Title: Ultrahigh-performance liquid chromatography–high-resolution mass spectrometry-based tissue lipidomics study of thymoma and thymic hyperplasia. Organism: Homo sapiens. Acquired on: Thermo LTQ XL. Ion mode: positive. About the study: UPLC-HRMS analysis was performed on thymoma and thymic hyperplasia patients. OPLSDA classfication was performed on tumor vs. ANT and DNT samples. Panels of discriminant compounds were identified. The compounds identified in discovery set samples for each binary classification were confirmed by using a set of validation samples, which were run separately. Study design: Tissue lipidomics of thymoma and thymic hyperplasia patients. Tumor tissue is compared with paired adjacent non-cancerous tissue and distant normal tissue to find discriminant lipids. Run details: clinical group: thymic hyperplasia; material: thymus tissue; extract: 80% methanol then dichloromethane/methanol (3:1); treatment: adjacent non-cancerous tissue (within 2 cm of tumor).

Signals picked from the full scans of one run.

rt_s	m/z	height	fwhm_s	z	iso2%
495	190.857	1.0e4	13	-	-
496	761.635	5.9e4	19	1	-
496	761.498	3.1e4	10	-	-
496	800.695	2.0e4	18	-	-
496	760.897	1.8e4	19	2	-
496	166.019	1.5e4	12	-	-
496	730.539	1.4e4	11	-	-
496	200.181	1.3e4	8	-	-
496	760.909	1.2e4	5	-	-
496	761.191	1.2e4	15	-	-
496	283.839	1.1e4	13	-	-
496	169.021	9.3e3	8	-	-
496	200.126	7.3e3	19	-	-
496	198.309	5.9e4	20	-	-
496	761.652	4.4e4	19	-	-
496	798.540	3.8e4	15	1	-
496	760.816	2.9e4	13	-	-
496	760.886	2.5e4	11	2	-
496	429.420	2.3e4	16	-	-
496	273.494	2.2e4	16	-	-
496	818.567	2.1e4	11	-	-
496	760.327	2.0e4	11	-	-
496	760.369	2.0e4	19	3	-
496	761.373	1.5e4	10	3	-
496	761.199	1.4e4	9	2	-
496	760.318	1.4e4	7	-	-
496	761.138	1.4e4	12	3	-
496	761.341	1.3e4	4	-	-
496	284.034	9.7e3	7	-	-
496	700.509	9.6e3	7	-	-
497	190.149	6.3e4	19	2	-
497	761.528	4.8e4	19	1	-
497	200.175	4.2e4	4	-	-
497	761.664	3.7e4	19	-	-
497	190.399	2.9e4	19	-	-
497	760.937	2.0e4	10	-	-
497	168.909	1.8e4	6	-	-
497	190.274	1.7e4	13	-	-
497	761.426	1.5e4	22	-	-
497	1144.929	1.4e4	12	-	-
497	618.364	1.3e4	21	-	-
497	338.330	1.3e4	11	-	-
497	551.308	1.1e4	12	-	-
497	762.419	9.7e3	6	-	-
497	793.222	9.5e3	11	-	-
498	564.534	3.7e4	8	1	-
498	760.824	3.1e4	12	-	-
498	760.915	2.0e4	13	2	-
498	760.294	1.8e4	8	-	-
498	763.028	1.4e4	17	-	-
498	760.949	1.3e4	10	-	-
498	399.770	1.2e4	9	-	-
498	877.556	1.0e4	10	-	-
499	760.533	8.2e4	19	1	-
499	283.742	6.6e4	65	-	-
499	198.312	4.5e4	5	-	-
499	760.875	1.9e4	14	-	-
499	760.337	1.7e4	11	2	-
499	761.360	1.6e4	8	3	-
499	760.983	1.4e4	13	-	-
499	761.145	1.1e4	12	-	-
500	760.680	7.4e4	11	1	-
500	760.504	4.8e4	5	-	-
500	200.177	4.0e4	4	-	-
500	761.684	3.3e4	11	-	-
500	810.707	2.8e4	13	-	-
500	760.380	2.6e4	13	3	-
500	760.346	2.2e4	17	2	-
500	764.611	1.8e4	10	-	-
500	844.535	1.7e4	12	-	-
500	810.799	1.4e4	11	-	-
500	283.548	1.1e4	26	-	-
500	629.519	9.2e3	4	-	-
501	810.680	4.6e4	15	1	-
501	760.488	4.0e4	13	-	-
501	810.391	1.6e4	10	3	-
501	779.558	1.5e4	11	-	-
501	763.331	1.1e4	11	-	-
501	706.593	9.3e3	10	-	-
501	762.869	7.8e3	6	-	-
502	760.649	8.5e4	16	-	-
502	760.485	6.5e4	15	1	-
502	758.626	4.7e4	12	-	-
502	760.282	1.8e4	8	-	-
502	196.252	1.7e4	11	-	-
502	760.902	1.7e4	8	-	-
502	760.966	1.6e4	8	2	-
502	772.078	1.5e4	11	-	-
502	700.546	1.2e4	10	-	-
503	771.608	8.8e4	18	-	-
503	811.567	7.2e4	13	1	-
503	760.692	4.6e4	17	1	-
503	760.711	4.4e4	14	-	-
503	202.653	3.4e4	16	-	-
503	760.308	1.9e4	15	-	-
503	735.529	1.7e4	28	-	-
503	196.371	1.2e4	11	-	-
503	741.526	9.2e3	5	-	-
503	766.715	8.9e3	13	-	-
503	200.173	3.5e4	5	-	-
503	706.574	2.0e4	16	-	-
503	796.585	1.8e4	16	1	-
503	202.904	1.7e4	16	-	-
503	283.644	9.7e3	11	-	-
503	283.354	8.9e3	12	-	-
504	757.624	9.0e4	14	-	-
504	811.630	8.8e4	14	-	-
504	794.570	8.3e4	14	-	-
504	810.376	1.5e4	9	3	-
504	810.349	1.2e4	5	-	-
504	761.415	8.8e3	6	3	-
505	783.636	3.7e4	13	1	-
505	810.520	3.6e4	15	1	-
505	848.556	2.7e4	12	1	-
505	810.362	1.4e4	6	3	-
505	836.651	1.3e4	6	-	-
506	738.543	6.8e4	14	1	-
506	810.653	6.2e4	10	1	-
506	933.624	4.6e4	12	1	-
506	811.658	3.1e4	10	-	-
506	812.584	2.5e4	12	-	-
506	810.505	2.5e4	14	-	-
506	810.439	2.3e4	11	3	-
506	810.468	2.0e4	12	-	-
506	811.694	2.0e4	11	-	-
506	762.549	1.9e4	10	-	-
506	762.525	1.9e4	13	-	-
506	811.719	1.2e4	8	-	-
506	759.626	1.1e4	8	-	-
507	786.631	4.8e4	10	-	-
507	795.573	4.8e4	12	-	-
507	832.580	4.7e4	15	1	-
507	811.547	2.7e4	13	-	-
507	810.426	1.9e4	12	-	-
507	810.449	1.8e4	4	-	-
507	809.598	1.8e4	6	-	-
507	760.385	1.3e4	7	-	-
507	223.148	9.4e3	5	-	-
508	198.305	4.7e4	28	-	-
508	198.386	1.2e4	12	-	-
508	810.790	1.0e4	6	-	-
508	787.556	9.7e3	13	-	-
508	399.769	9.0e3	15	-	-
508	190.856	7.7e3	10	-	-
509	796.621	7.5e4	15	1	16
509	932.620	6.8e4	12	-	-
509	787.568	2.6e4	8	-	-
509	732.556	1.8e4	29	-	-
509	521.510	1.1e4	12	-	-
509	1046.791	9.9e3	14	-	-
509	780.589	9.7e3	19	-	-
509	764.559	9.3e3	16	-	-
509	674.512	7.5e3	11	-	-
510	786.576	6.3e4	6	-	-
510	609.528	3.3e4	11	-	-
510	731.627	1.3e4	5	-	-
510	551.302	7.3e3	5	-	-
511	786.538	2.0e4	14	-	-
511	906.606	6.2e4	21	-	-
511	802.573	1.3e4	15	-	-
511	1143.923	1.3e4	29	-	-
511	734.452	1.2e4	11	-	-
511	888.646	1.1e4	8	-	-
511	189.097	8.6e3	13	-	-
511	1117.915	8.4e3	11	-	-
512	760.661	4.2e4	5	-	-
512	734.462	1.4e4	8	-	-
512	338.332	9.5e3	12	-	-
512	773.527	8.3e3	19	-	-
512	850.536	8.0e3	13	-	-
513	608.524	7.5e4	14	-	-
513	778.565	8.6e3	18	-	-
514	907.609	3.0e4	25	1	-
514	200.176	2.6e4	8	-	-
514	818.603	1.8e4	13	1	-
514	735.507	1.7e4	11	-	-
514	734.471	1.5e4	16	-	-
514	735.634	1.4e4	16	-	-
514	762.557	1.3e4	20	-	-
514	747.574	9.9e3	17	-	-
514	749.531	9.3e3	14	-	-
514	583.575	7.8e3	12	-	-
514	735.435	7.3e3	9	-	-
515	198.307	3.1e4	6	-	-
515	760.425	1.2e4	13	-	-
515	790.547	1.2e4	34	-	-
515	734.705	1.1e4	17	-	-
515	799.602	9.3e3	22	-	-
515	734.417	9.0e3	6	-	-
515	734.859	8.6e3	6	-	-
515	818.567	8.3e3	6	-	-
515	734.736	8.0e3	10	-	-
516	782.605	2.5e4	13	1	-
516	735.624	1.7e4	15	-	-
516	735.516	1.5e4	11	-	-
516	734.683	1.5e4	24	-	-
516	760.891	8.7e3	5	-	-
516	560.500	8.1e3	14	-	-
516	710.519	8.0e3	10	-	-
517	734.610	6.2e4	10	1	18
